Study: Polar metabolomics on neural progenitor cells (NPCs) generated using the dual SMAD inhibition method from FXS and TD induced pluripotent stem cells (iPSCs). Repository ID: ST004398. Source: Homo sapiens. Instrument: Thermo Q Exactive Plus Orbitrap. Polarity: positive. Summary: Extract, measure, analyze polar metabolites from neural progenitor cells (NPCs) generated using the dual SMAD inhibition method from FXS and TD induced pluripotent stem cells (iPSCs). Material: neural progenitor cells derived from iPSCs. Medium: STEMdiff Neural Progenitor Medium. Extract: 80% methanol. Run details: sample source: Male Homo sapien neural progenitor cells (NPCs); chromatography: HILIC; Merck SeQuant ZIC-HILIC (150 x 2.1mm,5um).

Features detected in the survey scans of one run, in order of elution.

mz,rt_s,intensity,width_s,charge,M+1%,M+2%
178.097,184,5.5e4,18,-,-,-
98.060,185,1.2e5,172,-,-,-
156.102,185,6.1e4,10,-,-,-
544.457,187,9.9e4,113,-,-,-
285.094,187,7.6e4,16,-,-,-
106.053,187,7.0e4,84,-,-,-
355.063,188,5.5e5,14,1,22,-
202.180,188,4.4e5,56,-,-,-
318.279,188,3.5e5,24,1,25,-
105.045,188,8.0e4,98,-,-,-
133.097,188,6.5e4,14,-,-,-
494.566,188,5.1e4,11,-,-,-
398.232,189,2.0e5,189,-,-,-
363.293,189,1.3e5,29,-,-,-
133.032,189,7.6e4,26,-,-,-
175.090,189,6.9e4,33,-,-,-
129.055,189,6.3e4,11,-,-,-
154.086,189,6.0e4,64,-,-,-
235.080,189,6.0e4,7,-,-,-
112.076,189,5.7e4,13,-,-,-
204.087,189,5.0e4,24,-,-,-
127.050,191,2.3e5,19,-,-,-
89.071,191,1.4e5,174,-,-,-
81.018,191,1.1e5,14,-,-,-
349.183,191,9.7e4,36,-,-,-
259.190,191,9.5e4,168,-,-,-
280.162,191,7.9e4,53,-,-,-
200.201,191,7.8e4,74,-,-,-
167.118,191,7.0e4,70,-,-,-
225.196,191,6.6e4,66,-,-,-
155.107,191,6.3e4,36,-,-,-
173.165,191,6.1e4,17,-,-,-
74.080,191,5.7e4,14,-,-,-
331.209,191,4.6e4,19,-,-,-
391.284,192,1.6e5,178,-,-,-
515.413,192,1.0e5,130,-,-,-
160.097,192,8.9e4,56,-,-,-
188.128,192,7.9e4,26,-,-,-
124.053,194,9.0e4,16,-,-,-
226.180,194,6.4e4,43,-,-,-
167.093,195,5.8e5,17,1,9,-
399.236,195,5.8e4,60,-,-,-
362.290,196,6.0e5,26,-,-,-
192.138,196,3.0e5,189,-,-,-
348.326,196,2.7e5,27,-,-,-
179.126,196,2.1e5,53,-,-,-
176.164,196,1.6e5,16,-,-,-
158.081,196,1.2e5,70,-,-,-
187.144,196,6.2e4,16,-,-,-
153.091,196,5.4e4,27,-,-,-
215.139,196,4.6e4,14,-,-,-
205.064,196,4.0e4,13,-,-,-
120.066,198,9.8e4,76,-,-,-
102.038,198,5.4e4,11,-,-,-
170.118,199,1.8e5,39,-,-,-
97.040,199,1.3e5,174,-,-,-
284.295,199,9.9e4,134,-,-,-
85.011,199,8.6e4,16,-,-,-
131.016,201,5.7e4,13,-,-,-
130.123,201,5.5e4,13,-,-,-
250.093,202,4.7e5,17,1,14,-
142.098,202,4.1e4,14,-,-,-
170.092,204,2.0e5,23,-,-,-
203.139,204,1.0e5,36,-,-,-
349.329,204,7.2e4,19,-,-,-
286.238,204,5.2e4,14,-,-,-
220.118,204,4.5e4,33,-,-,-
122.081,205,3.1e5,135,-,-,-
130.032,205,6.6e4,19,-,-,-
232.076,205,6.5e4,23,-,-,-
244.098,205,6.1e4,16,-,-,-
278.211,207,9.6e4,170,-,-,-
165.091,207,5.5e4,21,-,-,-
169.097,208,3.6e5,17,-,-,-
173.165,208,6.4e4,40,-,-,-
117.074,208,5.0e4,20,-,-,-
267.159,208,4.1e4,13,-,-,-
81.070,208,3.8e4,9,-,-,-
221.095,209,2.4e5,29,-,-,-
285.094,209,6.9e4,30,-,-,-
197.103,209,6.2e4,13,-,-,-
158.118,209,5.9e4,11,-,-,-
137.107,209,5.2e4,11,-,-,-
182.092,209,4.7e4,14,-,-,-
738.949,209,4.5e4,7,-,-,-
115.050,209,4.2e4,16,-,-,-
193.095,211,9.2e4,70,-,-,-
93.041,211,4.8e4,7,-,-,-
252.109,212,6.3e5,19,1,12,-
147.055,212,4.8e4,11,-,-,-
153.066,214,9.4e4,24,-,-,-
133.097,215,5.4e4,23,-,-,-
152.107,215,5.3e4,37,-,-,-
95.061,217,5.7e5,154,-,-,-
109.076,217,3.0e5,122,-,-,-
121.040,217,2.5e5,17,-,-,-
228.232,217,2.4e5,192,-,-,-
217.104,217,2.1e5,17,-,-,-
302.284,217,2.0e5,10,-,-,-
305.157,217,1.9e5,19,-,-,-
148.087,217,1.8e5,131,-,-,-
261.131,217,1.7e5,63,-,-,-
244.154,217,1.4e5,24,-,-,-
185.128,217,1.3e5,42,-,-,-
155.118,217,1.2e5,118,-,-,-
243.185,217,9.7e4,13,-,-,-
105.111,217,9.2e4,60,-,-,-
233.078,217,9.2e4,36,-,-,-
388.254,217,8.7e4,16,-,-,-
130.050,217,8.4e4,89,-,-,-
240.268,217,6.8e4,14,-,-,-
229.170,217,6.5e4,7,-,-,-
349.183,217,6.1e4,33,-,-,-
137.065,217,5.0e4,11,-,-,-
124.087,218,6.4e5,127,-,-,-
146.980,218,5.7e5,9,-,-,-
157.170,218,5.3e5,34,1,14,-
215.154,218,4.5e5,49,1,19,-
242.284,218,3.9e5,20,1,18,-
169.134,218,3.8e5,50,-,-,-
113.071,218,3.7e5,174,-,-,-
155.154,218,3.3e5,36,-,-,-
172.112,218,3.2e5,86,-,-,-
270.315,218,3.1e5,165,-,-,-
250.086,218,3.0e5,67,-,-,-
131.162,218,2.8e5,192,-,-,-
115.087,218,2.8e5,54,-,-,-
139.123,218,2.5e5,101,-,-,-
214.253,218,2.5e5,42,-,-,-
107.061,218,2.5e5,50,-,-,-
99.092,218,2.4e5,33,-,-,-
279.093,218,2.3e5,26,-,-,-
139.050,218,2.3e5,20,-,-,-
149.082,218,2.2e5,71,-,-,-
134.081,218,2.2e5,16,-,-,-
200.143,218,2.1e5,47,-,-,-
346.310,218,2.0e5,9,-,-,-
197.165,218,1.8e5,24,-,-,-
149.074,218,1.8e5,47,-,-,-
125.107,218,1.6e5,104,-,-,-
234.185,218,1.5e5,73,-,-,-
164.093,218,1.4e5,115,-,-,-
210.196,218,1.4e5,101,-,-,-
168.069,218,1.3e5,27,-,-,-
179.093,218,1.3e5,144,-,-,-
134.071,218,1.3e5,110,-,-,-
106.087,218,1.2e5,20,-,-,-
139.087,218,1.2e5,168,-,-,-
120.102,218,1.1e5,61,-,-,-
227.125,218,1.0e5,27,-,-,-
153.102,218,9.8e4,67,-,-,-
161.082,218,9.0e4,141,-,-,-
185.111,218,8.9e4,24,-,-,-
502.498,218,8.8e4,14,-,-,-
277.105,218,8.1e4,37,-,-,-
210.079,218,8.0e4,16,-,-,-
98.097,218,7.0e4,80,-,-,-
127.123,218,6.8e4,17,-,-,-
148.112,218,6.7e4,14,-,-,-
173.078,218,6.7e4,16,-,-,-
208.170,218,6.5e4,11,-,-,-
273.167,218,6.4e4,16,-,-,-
264.196,218,6.1e4,37,-,-,-
517.429,218,6.0e4,14,-,-,-
168.113,218,5.9e4,54,-,-,-
236.164,218,5.6e4,13,-,-,-
198.128,218,5.4e4,41,-,-,-
275.175,218,5.2e4,16,-,-,-
189.113,218,5.2e4,37,-,-,-
164.107,218,5.1e4,9,-,-,-
123.081,218,5.0e4,13,-,-,-
212.085,218,4.9e4,24,-,-,-
100.022,218,4.6e4,9,-,-,-
146.027,219,5.6e5,21,-,-,-
114.128,219,1.1e5,97,-,-,-
162.103,219,6.8e4,59,-,-,-
560.471,219,6.8e4,86,-,-,-
107.071,219,4.7e4,20,-,-,-
124.039,221,8.8e4,170,-,-,-
326.207,221,5.7e4,31,-,-,-
109.032,222,4.6e5,16,-,-,-
196.078,222,3.0e5,16,-,-,-
269.099,222,2.7e5,178,-,-,-
137.046,222,1.9e5,17,-,-,-
256.263,222,6.5e4,66,-,-,-
235.080,222,6.1e4,24,-,-,-
277.180,222,4.6e4,10,-,-,-
134.060,224,4.0e5,14,-,-,-
274.055,224,2.2e5,14,-,-,-
124.076,224,1.4e5,24,-,-,-
522.597,224,1.0e5,113,-,-,-
171.078,224,9.6e4,11,-,-,-
195.081,224,9.2e4,14,-,-,-
122.060,224,7.2e4,21,-,-,-
178.108,224,6.8e4,66,-,-,-
96.081,224,6.7e4,71,-,-,-
408.272,224,5.6e4,37,-,-,-
97.992,224,5.3e4,27,-,-,-
222.149,224,5.1e4,40,-,-,-
204.087,224,4.2e4,14,-,-,-
229.154,225,1.5e5,77,-,-,-
170.089,225,1.3e5,16,-,-,-
261.121,225,9.7e4,73,-,-,-
233.150,225,6.7e4,40,-,-,-
419.315,225,3.7e4,10,-,-,-
120.056,227,5.5e4,29,-,-,-
226.180,227,5.0e4,24,-,-,-
245.149,228,6.2e4,34,-,-,-
286.238,228,4.9e4,23,-,-,-
327.078,228,4.9e4,24,-,-,-
494.566,228,4.8e4,23,-,-,-
270.103,229,6.0e4,24,-,-,-
315.272,231,1.2e5,177,-,-,-
94.066,231,9.6e4,66,-,-,-
151.061,231,8.6e4,23,-,-,-
160.097,231,5.3e4,24,-,-,-
125.038,231,5.3e4,24,-,-,-
103.131,231,3.9e4,11,-,-,-
219.080,232,2.6e5,23,-,-,-
136.112,232,9.1e4,114,-,-,-
187.144,232,6.3e4,37,-,-,-
199.169,232,4.6e4,9,-,-,-
213.138,232,4.5e4,9,-,-,-
404.236,232,4.3e4,9,-,-,-
85.029,234,6.2e4,14,-,-,-
194.154,234,4.5e4,21,-,-,-
128.954,235,5.1e5,56,-,-,-
144.927,235,1.7e5,66,-,-,-
160.043,235,1.0e5,58,-,-,-
340.198,235,5.1e4,14,-,-,-
105.070,235,4.4e4,10,-,-,-
171.157,235,4.0e4,20,-,-,-
150.112,237,1.7e5,21,-,-,-
189.123,237,1.2e5,30,-,-,-
133.076,237,7.3e4,62,-,-,-
211.133,237,5.5e4,40,-,-,-
117.074,237,4.7e4,10,-,-,-
158.118,237,4.6e4,7,-,-,-
316.187,237,3.9e4,11,-,-,-
185.092,238,4.1e4,11,-,-,-
163.075,239,1.5e5,174,-,-,-
218.211,239,1.4e5,36,-,-,-
312.130,239,8.4e4,23,-,-,-
448.290,239,6.0e4,53,-,-,-
428.275,239,5.3e4,20,-,-,-
165.091,239,4.7e4,26,-,-,-
388.254,239,4.6e4,7,-,-,-
193.134,241,1.2e5,177,-,-,-
156.102,241,1.1e5,48,-,-,-
254.102,241,1.0e5,19,-,-,-
362.211,241,1.0e5,17,-,-,-
339.264,241,9.4e4,20,-,-,-
232.076,241,7.6e4,19,-,-,-
232.142,241,6.8e4,11,-,-,-
285.094,241,6.5e4,6,-,-,-
126.128,241,5.5e4,14,-,-,-
141.051,241,5.5e4,27,-,-,-
251.089,241,5.5e4,11,-,-,-
212.085,241,5.0e4,13,-,-,-
101.108,242,5.8e5,44,-,-,-
85.077,242,3.8e5,76,-,-,-
87.092,242,2.4e5,103,-,-,-
157.079,242,1.2e5,24,-,-,-
126.103,242,1.1e5,130,-,-,-
279.101,242,1.1e5,79,-,-,-
232.170,242,6.4e4,20,-,-,-
338.341,242,6.4e4,51,-,-,-
177.077,242,6.1e4,50,-,-,-
148.112,242,5.2e4,11,-,-,-
125.090,242,5.1e4,13,-,-,-
213.123,242,5.0e4,14,-,-,-
150.077,242,4.8e4,10,-,-,-
226.123,242,4.2e4,16,-,-,-
181.097,242,4.0e4,14,-,-,-
115.050,242,3.9e4,11,-,-,-
123.092,244,1.2e5,51,-,-,-
269.161,244,1.1e5,29,-,-,-
94.045,244,5.3e4,23,-,-,-
172.043,245,2.1e5,27,-,-,-
277.128,247,6.1e4,19,-,-,-
141.077,247,5.8e4,60,-,-,-
128.071,248,2.2e5,137,-,-,-
455.185,248,2.0e5,24,-,-,-
157.134,248,7.9e4,66,-,-,-
326.378,248,6.1e4,14,-,-,-
266.079,249,4.9e5,28,1,14,-
489.212,249,3.4e5,14,1,21,-
201.196,249,1.6e5,37,-,-,-
145.134,249,1.3e5,85,-,-,-
282.053,249,1.2e5,33,-,-,-
76.076,249,5.7e4,10,-,-,-
268.212,249,5.4e4,11,-,-,-
487.188,251,1.9e5,23,-,-,-
198.112,251,6.2e4,71,-,-,-
209.154,251,5.9e4,44,-,-,-
676.293,252,2.3e5,20,-,-,-
71.074,252,1.8e5,9,-,-,-
136.076,252,8.8e4,80,-,-,-
141.102,252,8.6e4,69,-,-,-
149.096,252,7.9e4,88,-,-,-
76.256,252,7.6e4,9,-,-,-
121.076,252,7.0e4,60,-,-,-
178.097,252,6.9e4,124,-,-,-
99.075,252,5.9e4,73,-,-,-
433.203,254,6.0e5,17,-,-,-
481.180,254,2.3e5,18,-,-,-
467.201,254,2.0e5,16,-,-,-
709.390,254,1.9e5,13,-,-,-
280.169,254,1.1e5,20,-,-,-
148.043,254,8.8e4,13,-,-,-
509.170,254,8.1e4,13,-,-,-
175.090,254,7.3e4,37,-,-,-
208.133,254,6.6e4,57,-,-,-
253.158,254,6.6e4,9,-,-,-
300.201,254,6.5e4,10,-,-,-
137.025,254,5.9e4,14,-,-,-
82.066,254,5.9e4,14,-,-,-
113.060,254,5.6e4,44,-,-,-
186.112,254,5.5e4,26,-,-,-
550.628,254,5.1e4,13,-,-,-
295.205,255,2.9e5,20,-,-,-
288.253,255,1.9e5,23,-,-,-
392.221,255,1.8e5,24,-,-,-
902.467,255,1.7e5,11,1,36,-
223.733,255,1.3e5,18,-,-,-
220.516,255,1.3e5,17,-,-,-
479.217,255,1.3e5,14,-,-,-
708.296,255,1.1e5,13,-,-,-
306.072,255,1.1e5,21,-,-,-
702.288,255,1.1e5,11,-,-,-
321.220,255,1.1e5,17,-,-,-
142.033,255,9.9e4,11,-,-,-
76.257,255,9.3e4,9,-,-,-
307.106,255,9.1e4,13,-,-,-
380.221,255,7.3e4,20,-,-,-
155.107,255,6.9e4,37,-,-,-
215.094,255,5.6e4,11,-,-,-
112.051,257,5.1e5,24,-,-,-
285.124,257,3.3e5,26,-,-,-
159.149,257,2.9e5,18,-,-,-
683.305,257,2.6e5,13,2,108,-
222.095,257,1.4e5,14,-,-,-
222.137,257,1.3e5,13,-,-,-
383.217,257,1.3e5,16,-,-,-
159.157,257,1.2e5,53,-,-,-
219.134,257,1.2e5,34,-,-,-
83.085,257,1.2e5,23,-,-,-
222.143,257,1.2e5,9,-,-,-
203.103,257,1.2e5,16,-,-,-
190.050,257,1.0e5,107,-,-,-
677.296,257,9.9e4,10,-,-,-
161.111,257,8.8e4,20,-,-,-
162.076,257,8.4e4,16,-,-,-
343.189,257,8.3e4,23,-,-,-
923.396,257,7.9e4,9,-,-,-
154.990,257,7.0e4,9,-,-,-
176.143,257,6.3e4,104,-,-,-
283.168,257,6.0e4,16,-,-,-
133.097,257,6.0e4,11,-,-,-
100.824,257,5.8e4,10,-,-,-
466.209,258,4.0e5,18,-,-,-
83.086,258,1.5e5,20,-,-,-
434.207,258,1.2e5,18,-,-,-
222.011,258,9.4e4,17,-,-,-
239.128,258,8.4e4,94,-,-,-
155.081,258,8.2e4,167,-,-,-
260.160,258,7.8e4,21,-,-,-
267.159,258,7.3e4,51,-,-,-
228.123,258,5.2e4,11,-,-,-
222.081,259,2.0e5,9,-,-,-
269.169,259,1.9e5,23,-,-,-
222.098,259,1.5e5,21,-,-,-
309.184,259,1.5e5,21,-,-,-
326.182,259,1.2e5,20,-,-,-
200.237,259,1.1e5,145,-,-,-
368.425,259,9.6e4,128,-,-,-
283.175,259,5.9e4,23,-,-,-
213.094,259,5.7e4,27,-,-,-
150.091,259,5.2e4,16,-,-,-
258.108,261,2.1e5,18,-,-,-
174.076,261,7.8e4,11,-,-,-
222.223,261,7.6e4,7,-,-,-
238.107,261,7.4e4,21,-,-,-
199.185,261,6.1e4,13,-,-,-
137.046,262,6.6e5,4,-,-,-
220.152,262,1.9e5,10,-,-,-
441.226,262,1.7e5,13,-,-,-
218.538,262,1.1e5,21,-,-,-
221.713,262,9.5e4,9,-,-,-
305.124,262,8.2e4,11,-,-,-
192.102,262,7.7e4,66,-,-,-
126.091,262,7.6e4,168,-,-,-
189.113,262,6.3e4,11,-,-,-
463.208,264,5.7e5,14,1,20,-
134.118,264,1.8e5,20,-,-,-
220.100,264,1.8e5,18,-,-,-
251.069,264,1.7e5,20,-,-,-
242.175,264,1.5e5,125,-,-,-
98.023,264,1.3e5,20,-,-,-
150.103,264,1.3e5,124,-,-,-
